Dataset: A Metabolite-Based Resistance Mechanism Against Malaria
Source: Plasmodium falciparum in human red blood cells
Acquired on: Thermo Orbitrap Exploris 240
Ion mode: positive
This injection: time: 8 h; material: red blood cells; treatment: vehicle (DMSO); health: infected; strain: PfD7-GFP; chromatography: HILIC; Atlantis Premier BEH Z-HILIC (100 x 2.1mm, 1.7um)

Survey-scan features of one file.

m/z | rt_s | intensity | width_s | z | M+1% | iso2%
794.261 | 1017 | 1.9e5 | 14 | - | - | -
846.661 | 1017 | 1.7e5 | 6 | - | - | -
760.449 | 1017 | 1.4e5 | 9 | - | - | -
843.219 | 1017 | 1.2e5 | 6 | - | - | -
779.700 | 1018 | 3.3e5 | 16 | - | - | -
755.150 | 1018 | 2.3e5 | 6 | - | - | -
882.521 | 1018 | 2.1e5 | 8 | - | - | -
759.801 | 1018 | 2.1e5 | 8 | - | - | -
888.584 | 1018 | 2.0e5 | 10 | - | - | -
765.403 | 1018 | 1.7e5 | 9 | - | - | -
757.900 | 1018 | 1.5e5 | 6 | - | - | -
756.450 | 1019 | 2.8e5 | 10 | - | - | -
794.946 | 1019 | 2.7e5 | 15 | - | - | -
793.945 | 1019 | 2.6e5 | 11 | - | - | -
688.593 | 1019 | 2.2e5 | 8 | - | - | -
798.946 | 1019 | 2.1e5 | 8 | - | - | -
184.073 | 1019 | 1.8e5 | 44 | - | - | -
721.573 | 1019 | 1.6e5 | 8 | - | - | -
759.502 | 1019 | 6.2e5 | 10 | - | - | -
800.208 | 1019 | 4.4e5 | 6 | - | - | -
759.701 | 1019 | 3.0e5 | 56 | - | - | -
794.683 | 1019 | 2.8e5 | 7 | - | - | -
885.466 | 1019 | 2.6e5 | 19 | - | - | -
795.420 | 1019 | 2.5e5 | 7 | - | - | -
891.411 | 1019 | 2.4e5 | 24 | - | - | -
758.600 | 1019 | 2.3e5 | 14 | - | - | -
797.631 | 1019 | 2.1e5 | 20 | - | - | -
858.170 | 1019 | 1.9e5 | 9 | - | - | -
889.409 | 1019 | 1.9e5 | 16 | - | - | -
756.250 | 1019 | 1.7e5 | 6 | - | - | -
88.580 | 1019 | 1.6e5 | 32 | - | - | -
889.291 | 1019 | 1.5e5 | 16 | - | - | -
723.288 | 1020 | 3.5e5 | 23 | - | - | -
796.473 | 1020 | 3.5e5 | 15 | - | - | -
794.209 | 1020 | 3.0e5 | 16 | - | - | -
894.348 | 1020 | 2.9e5 | 14 | - | - | -
721.049 | 1020 | 2.8e5 | 18 | - | - | -
779.791 | 1020 | 2.7e5 | 39 | - | - | -
721.525 | 1020 | 2.0e5 | 7 | - | - | -
892.762 | 1020 | 1.6e5 | 7 | - | - | -
891.235 | 1021 | 6.0e5 | 15 | - | - | -
891.294 | 1021 | 4.4e5 | 12 | - | - | -
838.052 | 1021 | 3.6e5 | 31 | - | - | -
797.947 | 1021 | 3.6e5 | 17 | - | - | -
891.468 | 1021 | 3.3e5 | 17 | - | - | -
837.886 | 1021 | 2.7e5 | 12 | 2 | 97 | -
896.291 | 1021 | 2.7e5 | 18 | - | - | -
888.702 | 1021 | 2.5e5 | 9 | - | - | -
93.488 | 1021 | 2.5e5 | 39 | - | - | -
894.408 | 1021 | 2.3e5 | 10 | - | - | -
801.470 | 1021 | 1.3e5 | 7 | - | - | -
131.118 | 1021 | 1.1e5 | 12 | - | - | -
757.652 | 1022 | 4.4e5 | 8 | - | - | -
721.479 | 1022 | 3.5e5 | 6 | - | - | -
798.998 | 1022 | 3.2e5 | 15 | - | - | -
795.526 | 1022 | 2.5e5 | 14 | - | - | -
794.999 | 1022 | 2.5e5 | 11 | - | - | -
93.501 | 1022 | 1.5e5 | 35 | - | - | -
98.974 | 1022 | 1.3e5 | 7 | - | - | -
93.457 | 1022 | 1.2e5 | 24 | - | - | -
98.961 | 1022 | 1.0e5 | 7 | - | - | -
893.529 | 1023 | 3.6e5 | 10 | - | - | -
893.705 | 1023 | 2.9e5 | 7 | - | - | -
838.609 | 1023 | 2.9e5 | 18 | 1 | 85 | -
723.431 | 1023 | 2.7e5 | 19 | - | - | -
799.997 | 1023 | 2.7e5 | 24 | - | - | -
839.721 | 1023 | 2.6e5 | 24 | - | - | -
896.525 | 1023 | 2.2e5 | 26 | - | - | -
886.232 | 1023 | 1.8e5 | 13 | - | - | -
759.899 | 1023 | 1.7e5 | 21 | 2 | 88 | -
88.556 | 1023 | 1.6e5 | 38 | - | - | -
892.175 | 1024 | 5.5e5 | 6 | 1 | 74 | 34
838.832 | 1024 | 5.2e5 | 42 | - | - | -
756.401 | 1024 | 3.9e5 | 6 | - | - | -
794.893 | 1024 | 3.6e5 | 31 | - | - | -
721.096 | 1024 | 2.7e5 | 14 | 3 | 163 | -
794.578 | 1024 | 2.6e5 | 29 | - | - | -
795.947 | 1024 | 2.4e5 | 8 | - | - | -
795.999 | 1024 | 2.3e5 | 23 | - | - | -
813.321 | 1024 | 1.9e5 | 5 | - | - | -
887.759 | 1024 | 1.7e5 | 7 | - | - | -
794.419 | 1024 | 1.4e5 | 6 | - | - | -
300.201 | 1024 | 1.0e5 | 22 | - | - | -
88.585 | 1024 | 1.0e5 | 6 | - | - | -
796.105 | 1025 | 4.3e5 | 8 | - | - | -
885.743 | 1025 | 2.9e5 | 17 | - | - | -
896.644 | 1025 | 2.9e5 | 15 | - | - | -
765.303 | 1025 | 2.6e5 | 9 | - | - | -
857.167 | 1025 | 2.5e5 | 30 | 2 | 124 | -
893.877 | 1025 | 2.1e5 | 17 | - | - | -
893.642 | 1025 | 2.0e5 | 14 | - | - | -
845.108 | 1025 | 1.9e5 | 7 | - | - | -
887.172 | 1025 | 1.9e5 | 7 | - | - | -
886.349 | 1025 | 1.7e5 | 7 | - | - | -
896.877 | 1025 | 1.4e5 | 5 | - | - | -
801.418 | 1025 | 1.2e5 | 6 | - | - | -
759.652 | 1026 | 4.8e5 | 5 | - | - | -
794.788 | 1026 | 3.8e5 | 22 | - | - | -
885.521 | 1026 | 3.2e5 | 3 | - | - | -
888.527 | 1026 | 3.0e5 | 11 | - | - | -
837.331 | 1026 | 3.0e5 | 13 | - | - | -
800.260 | 1026 | 2.9e5 | 22 | - | - | -
805.741 | 1026 | 2.4e5 | 38 | - | - | -
795.368 | 1026 | 2.4e5 | 6 | - | - | -
799.788 | 1026 | 2.2e5 | 28 | - | - | -
723.477 | 1026 | 2.0e5 | 5 | - | - | -
892.469 | 1026 | 1.9e5 | 17 | - | - | -
886.995 | 1026 | 1.8e5 | 7 | - | - | -
887.231 | 1027 | 2.6e5 | 28 | - | - | -
802.472 | 1027 | 2.4e5 | 27 | - | - | -
756.498 | 1027 | 2.4e5 | 11 | - | - | -
885.632 | 1027 | 2.3e5 | 14 | - | - | -
798.946 | 1027 | 2.1e5 | 20 | - | - | -
721.526 | 1027 | 2.0e5 | 9 | - | - | -
779.882 | 1027 | 1.8e5 | 17 | - | - | -
88.562 | 1027 | 1.8e5 | 36 | - | - | -
93.464 | 1027 | 1.5e5 | 34 | - | - | -
843.499 | 1028 | 6.4e5 | 9 | - | - | -
797.895 | 1028 | 3.3e5 | 12 | - | - | -
802.417 | 1028 | 3.3e5 | 8 | - | - | -
893.936 | 1028 | 3.1e5 | 15 | - | - | -
850.169 | 1028 | 3.0e5 | 20 | - | - | -
843.275 | 1028 | 2.8e5 | 30 | - | - | -
885.797 | 1028 | 2.3e5 | 6 | - | - | -
837.441 | 1028 | 2.3e5 | 10 | 3 | 93 | -
93.494 | 1028 | 2.0e5 | 37 | - | - | -
813.162 | 1028 | 1.6e5 | 28 | - | - | -
897.466 | 1028 | 1.2e5 | 7 | - | - | -
756.650 | 1029 | 3.3e5 | 4 | - | - | -
839.109 | 1029 | 3.0e5 | 14 | - | - | -
794.632 | 1029 | 2.7e5 | 8 | - | - | -
896.407 | 1029 | 2.2e5 | 18 | - | - | -
846.718 | 1029 | 1.9e5 | 7 | - | - | -
802.629 | 1029 | 1.9e5 | 6 | - | - | -
895.521 | 1029 | 1.6e5 | 10 | - | - | -
758.250 | 1029 | 1.6e5 | 8 | - | - | -
848.386 | 1029 | 1.1e5 | 11 | - | - | -
844.441 | 1030 | 4.2e5 | 10 | - | - | -
887.998 | 1030 | 4.1e5 | 11 | - | - | -
885.577 | 1030 | 3.4e5 | 13 | - | - | -
888.469 | 1030 | 3.2e5 | 11 | 1 | 72 | -
838.164 | 1030 | 3.1e5 | 9 | 2 | 121 | -
889.586 | 1030 | 2.7e5 | 36 | - | - | -
839.220 | 1030 | 2.6e5 | 17 | - | - | -
798.683 | 1030 | 2.5e5 | 18 | - | - | -
837.220 | 1030 | 2.4e5 | 27 | - | - | -
882.520 | 1030 | 2.3e5 | 7 | - | - | -
795.472 | 1030 | 2.2e5 | 20 | - | - | -
890.293 | 1030 | 2.1e5 | 12 | - | - | -
887.526 | 1030 | 2.1e5 | 21 | - | - | -
793.104 | 1030 | 1.5e5 | 7 | - | - | -
840.053 | 1030 | 1.3e5 | 6 | - | - | -
844.384 | 1031 | 4.4e5 | 28 | - | - | -
889.704 | 1031 | 4.4e5 | 14 | - | - | -
842.110 | 1031 | 4.4e5 | 11 | - | - | -
759.201 | 1031 | 4.0e5 | 18 | - | - | -
838.942 | 1031 | 3.8e5 | 28 | - | - | -
888.292 | 1031 | 3.5e5 | 19 | - | - | -
800.577 | 1031 | 2.7e5 | 27 | - | - | -
838.554 | 1031 | 2.7e5 | 13 | - | - | -
799.943 | 1031 | 2.6e5 | 26 | - | - | -
894.289 | 1031 | 2.5e5 | 20 | - | - | -
892.879 | 1031 | 2.4e5 | 9 | - | - | -
796.685 | 1031 | 2.4e5 | 20 | - | - | -
890.176 | 1031 | 2.3e5 | 20 | - | - | -
892.410 | 1031 | 2.3e5 | 14 | - | - | -
892.646 | 1031 | 1.8e5 | 7 | - | - | -
882.576 | 1031 | 1.7e5 | 17 | - | - | -
846.051 | 1031 | 1.7e5 | 7 | 2 | 141 | -
801.785 | 1031 | 1.6e5 | 9 | - | - | -
88.574 | 1031 | 1.5e5 | 37 | - | - | -
804.732 | 1031 | 1.4e5 | 10 | - | - | -
88.550 | 1031 | 1.2e5 | 29 | - | - | -
850.225 | 1031 | 3.4e5 | 23 | - | - | -
894.407 | 1031 | 2.3e5 | 16 | - | - | -
793.366 | 1031 | 1.9e5 | 9 | - | - | -
796.578 | 1031 | 1.8e5 | 6 | - | - | -
723.144 | 1032 | 4.8e5 | 8 | - | - | -
840.721 | 1032 | 3.3e5 | 24 | - | - | -
890.058 | 1032 | 3.0e5 | 21 | - | - | -
759.752 | 1032 | 2.2e5 | 25 | - | - | -
795.420 | 1032 | 2.0e5 | 18 | - | - | -
795.314 | 1032 | 1.8e5 | 12 | - | - | -
88.568 | 1032 | 1.7e5 | 37 | - | - | -
894.700 | 1032 | 1.6e5 | 16 | - | - | -
857.869 | 1032 | 1.3e5 | 10 | - | - | -
813.004 | 1032 | 1.3e5 | 6 | - | - | -
688.547 | 1032 | 1.2e5 | 8 | - | - | -
858.114 | 1032 | 1.2e5 | 8 | - | - | -
793.998 | 1033 | 2.9e5 | 11 | - | - | -
799.893 | 1033 | 2.7e5 | 8 | - | - | -
839.443 | 1033 | 2.7e5 | 11 | 3 | 103 | -
843.220 | 1033 | 2.7e5 | 17 | - | - | -
839.832 | 1033 | 2.6e5 | 17 | 3 | 131 | -
721.096 | 1033 | 2.5e5 | 8 | - | - | -
846.775 | 1033 | 2.5e5 | 23 | - | - | -
757.751 | 1033 | 2.3e5 | 12 | - | - | -
758.101 | 1033 | 1.7e5 | 8 | - | - | -
760.096 | 1033 | 1.6e5 | 8 | - | - | -
721.240 | 1034 | 5.4e5 | 12 | - | - | -
721.192 | 1034 | 4.8e5 | 30 | - | - | -
844.551 | 1034 | 4.7e5 | 32 | - | - | -
892.116 | 1034 | 4.6e5 | 10 | - | - | -
795.527 | 1034 | 3.2e5 | 12 | - | - | -
756.450 | 1034 | 3.1e5 | 9 | - | - | -
64.016 | 1034 | 2.7e5 | 99 | - | - | -
847.053 | 1034 | 2.6e5 | 13 | - | - | -
794.104 | 1034 | 2.5e5 | 42 | - | - | -
795.051 | 1034 | 2.2e5 | 8 | - | - | -
838.499 | 1034 | 2.1e5 | 10 | - | - | -
795.156 | 1034 | 1.7e5 | 16 | - | - | -
889.057 | 1034 | 1.6e5 | 17 | - | - | -
723.574 | 1034 | 1.6e5 | 8 | - | - | -
888.761 | 1034 | 1.5e5 | 10 | - | - | -
805.476 | 1034 | 1.4e5 | 10 | - | - | -
802.577 | 1034 | 1.4e5 | 14 | - | - | -
796.737 | 1035 | 4.1e5 | 8 | - | - | -
844.329 | 1035 | 3.6e5 | 34 | - | - | -
857.569 | 1035 | 3.4e5 | 29 | - | - | -
797.580 | 1035 | 3.3e5 | 23 | - | - | -
838.108 | 1035 | 3.2e5 | 34 | - | - | -
885.631 | 1035 | 2.8e5 | 9 | - | - | -
889.234 | 1035 | 2.6e5 | 14 | - | - | -
839.610 | 1035 | 2.3e5 | 12 | - | - | -
850.337 | 1036 | 3.5e5 | 14 | - | - | -
779.335 | 1036 | 3.3e5 | 13 | - | - | -
756.501 | 1036 | 3.2e5 | 10 | - | - | -
885.687 | 1036 | 3.1e5 | 7 | - | - | -
794.736 | 1036 | 3.1e5 | 29 | - | - | -
893.877 | 1036 | 2.6e5 | 5 | - | - | -
888.410 | 1036 | 2.6e5 | 12 | - | - | -
858.281 | 1036 | 2.5e5 | 22 | - | - | -
839.942 | 1036 | 1.6e5 | 6 | - | - | -
723.479 | 1036 | 1.6e5 | 7 | - | - | -
887.642 | 1036 | 1.4e5 | 5 | - | - | -
801.417 | 1036 | 1.3e5 | 14 | - | - | -
848.160 | 1036 | 1.1e5 | 5 | - | - | -
151.096 | 1036 | 1.1e5 | 11 | - | - | -
839.163 | 1037 | 3.6e5 | 7 | - | - | -
887.409 | 1037 | 2.7e5 | 29 | - | - | -
894.231 | 1037 | 2.6e5 | 41 | - | - | -
893.818 | 1037 | 2.5e5 | 16 | - | - | -
845.273 | 1037 | 1.5e5 | 5 | - | - | -
797.789 | 1038 | 3.3e5 | 13 | - | - | -
887.467 | 1038 | 3.2e5 | 19 | - | - | -
844.941 | 1038 | 2.8e5 | 9 | 1 | 68 | -
795.104 | 1038 | 2.3e5 | 7 | - | - | -
844.997 | 1038 | 2.1e5 | 9 | - | - | -
850.393 | 1038 | 2.1e5 | 17 | - | - | -
802.313 | 1038 | 1.9e5 | 11 | - | - | -
846.329 | 1038 | 1.5e5 | 7 | 2 | 165 | -
842.388 | 1039 | 5.3e5 | 6 | - | - | -
844.774 | 1039 | 4.4e5 | 12 | - | - | -
838.998 | 1039 | 4.1e5 | 4 | - | - | -
805.688 | 1039 | 4.0e5 | 12 | - | - | -
799.839 | 1039 | 3.6e5 | 8 | - | - | -
845.106 | 1039 | 3.2e5 | 6 | 2 | 69 | -
892.939 | 1039 | 3.1e5 | 14 | - | - | -
841.999 | 1039 | 3.1e5 | 5 | - | - | -
891.763 | 1039 | 2.8e5 | 7 | 1 | 80 | 51
885.520 | 1039 | 2.7e5 | 17 | - | - | -
839.554 | 1039 | 2.5e5 | 10 | 3 | 104 | -
889.408 | 1039 | 2.1e5 | 6 | - | - | -
797.632 | 1039 | 2.0e5 | 11 | - | - | -
892.820 | 1039 | 2.0e5 | 18 | - | - | -
892.469 | 1039 | 1.8e5 | 13 | - | - | -
760.148 | 1039 | 1.7e5 | 20 | - | - | -
794.524 | 1039 | 1.6e5 | 6 | - | - | -
98.968 | 1039 | 1.4e5 | 10 | - | - | -
192.976 | 1039 | 1.2e5 | 32 | - | - | -
256.175 | 1039 | 1.1e5 | 28 | - | - | -
88.585 | 1039 | 9.5e4 | 11 | - | - | -
796.211 | 1040 | 5.4e5 | 9 | - | - | -
843.330 | 1040 | 3.8e5 | 6 | - | - | -
779.427 | 1040 | 3.7e5 | 6 | - | - | -
779.518 | 1040 | 3.4e5 | 10 | - | - | -
891.411 | 1040 | 2.8e5 | 7 | - | - | -
838.274 | 1040 | 2.5e5 | 13 | - | - | -
723.192 | 1040 | 2.2e5 | 32 | - | - | -
885.408 | 1040 | 2.0e5 | 9 | 3 | 104 | -
887.526 | 1040 | 1.7e5 | 8 | - | - | -
800.631 | 1040 | 1.5e5 | 8 | - | - | -
714.725 | 1040 | 1.4e5 | 13 | - | - | -
837.052 | 1040 | 1.2e5 | 12 | - | - | -
793.683 | 1040 | 1.2e5 | 7 | - | - | -
756.301 | 1040 | 1.2e5 | 15 | - | - | -
890.234 | 1040 | 1.1e5 | 10 | - | - | -
760.248 | 1040 | 1.1e5 | 9 | - | - | -
194.975 | 1040 | 9.6e4 | 17 | - | - | -
893.995 | 1041 | 4.1e5 | 8 | - | - | -
838.721 | 1041 | 3.8e5 | 5 | - | - | -
839.332 | 1041 | 2.9e5 | 31 | - | - | -
800.419 | 1041 | 2.5e5 | 7 | - | - | -
844.108 | 1041 | 2.2e5 | 5 | - | - | -
794.051 | 1041 | 2.1e5 | 28 | - | - | -
850.113 | 1041 | 1.9e5 | 17 | 2 | 55 | -
845.162 | 1041 | 1.4e5 | 18 | - | - | -
896.349 | 1041 | 1.3e5 | 6 | - | - | -
800.104 | 1041 | 1.3e5 | 11 | - | - | -
892.702 | 1041 | 1.3e5 | 7 | - | - | -
759.150 | 1042 | 2.7e5 | 8 | - | - | -
890.294 | 1042 | 2.2e5 | 6 | - | - | -
837.442 | 1042 | 2.1e5 | 6 | - | - | -
840.833 | 1042 | 2.1e5 | 10 | - | - | -
794.946 | 1042 | 2.1e5 | 10 | - | - | -
794.999 | 1042 | 2.1e5 | 9 | - | - | -
846.664 | 1042 | 1.9e5 | 10 | - | - | -
792.998 | 1042 | 1.8e5 | 10 | - | - | -
858.393 | 1042 | 1.6e5 | 6 | - | - | -
794.207 | 1042 | 1.3e5 | 6 | - | - | -
846.270 | 1042 | 1.1e5 | 12 | - | - | -
210.110 | 1042 | 1.0e5 | 11 | - | - | -
844.274 | 1043 | 3.2e5 | 12 | - | - | -
894.524 | 1043 | 2.2e5 | 21 | - | - | -
837.832 | 1043 | 2.0e5 | 7 | - | - | -
844.055 | 1043 | 1.8e5 | 7 | - | - | -
847.940 | 1043 | 1.5e5 | 14 | - | - | -
805.583 | 1043 | 1.5e5 | 9 | - | - | -
896.643 | 1043 | 1.5e5 | 14 | - | - | -
837.275 | 1043 | 1.4e5 | 6 | - | - | -
758.151 | 1043 | 1.4e5 | 7 | - | - | -
799.789 | 1043 | 1.9e5 | 7 | - | - | -
893.586 | 1043 | 1.7e5 | 6 | - | - | -
857.871 | 1043 | 1.2e5 | 7 | - | - | -
846.720 | 1043 | 9.9e4 | 9 | - | - | -
723.336 | 1044 | 2.5e5 | 7 | - | - | -
894.348 | 1044 | 1.7e5 | 14 | - | - | -
795.263 | 1044 | 1.2e5 | 10 | - | - | -
882.518 | 1044 | 1.1e5 | 6 | - | - | -
836.553 | 1044 | 8.0e4 | 5 | - | - | -
891.469 | 1045 | 1.9e5 | 6 | - | - | -
800.840 | 1045 | 1.4e5 | 11 | - | - | -
887.586 | 1045 | 1.3e5 | 6 | - | - | -
888.350 | 1045 | 1.0e5 | 6 | - | - | -
190.979 | 1046 | 2.1e5 | 42 | - | - | -
893.529 | 1046 | 1.8e5 | 6 | - | - | -
836.386 | 1046 | 1.5e5 | 5 | - | - | -
760.301 | 1046 | 7.9e4 | 7 | - | - | -
840.890 | 1046 | 6.7e4 | 7 | - | - | -
839.111 | 1047 | 1.7e5 | 5 | - | - | -
896.291 | 1048 | 1.1e5 | 5 | - | - | -
888.940 | 1048 | 1.0e5 | 6 | - | - | -
90.091 | 1049 | 1.1e5 | 52 | - | - | -
374.301 | 1049 | 9.6e4 | 12 | - | - | -
157.133 | 1050 | 1.3e5 | 81 | - | - | -
194.117 | 1051 | 3.0e5 | 21 | - | - | -
114.091 | 1051 | 1.5e5 | 91 | - | - | -
779.882 | 1051 | 7.3e4 | 7 | - | - | -
69.045 | 1051 | 6.8e4 | 45 | - | - | -
838.609 | 1051 | 6.6e4 | 4 | - | - | -
844.664 | 1052 | 8.3e4 | 7 | - | - | -
116.107 | 1053 | 1.2e5 | 23 | - | - | -
143.154 | 1053 | 1.2e5 | 19 | - | - | -
156.149 | 1053 | 9.0e4 | 20 | - | - | -
113.107 | 1054 | 5.2e5 | 47 | 1 | 8 | -
184.181 | 1054 | 2.4e5 | 25 | - | - | -
167.154 | 1054 | 1.7e5 | 23 | - | - | -
159.149 | 1054 | 7.3e4 | 19 | - | - | -
115.123 | 1054 | 6.4e5 | 15 | - | - | -
72.081 | 1054 | 3.0e5 | 21 | - | - | -
139.123 | 1054 | 2.6e5 | 22 | - | - | -
182.165 | 1054 | 1.5e5 | 20 | - | - | -
117.139 | 1054 | 7.0e4 | 19 | - | - | -
194.117 | 1061 | 2.6e5 | 28 | - | - | -
123.055 | 1063 | 2.7e5 | 18 | - | - | -
114.066 | 1064 | 2.4e5 | 19 | - | - | -
494.811 | 1067 | 7.2e4 | 3 | - | - | -
111.091 | 1081 | 5.2e5 | 6 | - | - | -
111.091 | 1084 | 5.6e5 | 6 | - | - | -
194.117 | 1090 | 2.0e5 | 10 | - | - | -
494.811 | 1094 | 9.5e4 | 3 | - | - | -
111.091 | 1097 | 5.7e5 | 11 | - | - | -
115.123 | 1097 | 3.0e5 | 18 | - | - | -
74.098 | 1097 | 1.2e5 | 6 | - | - | -
194.117 | 1110 | 1.4e5 | 18 | - | - | -
60.044 | 1129 | 2.9e5 | 27 | - | - | -
75.100 | 1131 | 3.2e5 | 6 | - | - | -
239.149 | 1133 | 3.9e5 | 72 | - | - | -
194.117 | 1133 | 1.6e5 | 15 | - | - | -
194.117 | 1146 | 1.6e5 | 6 | - | - | -
74.097 | 1147 | 1.8e5 | 4 | - | - | -
194.117 | 1158 | 1.5e5 | 9 | - | - | -
60.044 | 1162 | 4.5e5 | 33 | - | - | -
60.044 | 1169 | 4.3e5 | 7 | - | - | -
111.091 | 1170 | 3.4e5 | 28 | - | - | -
194.117 | 1174 | 1.7e5 | 27 | - | - | -
194.117 | 1188 | 1.8e5 | 5 | - | - | -
194.117 | 1194 | 1.7e5 | 5 | - | - | -
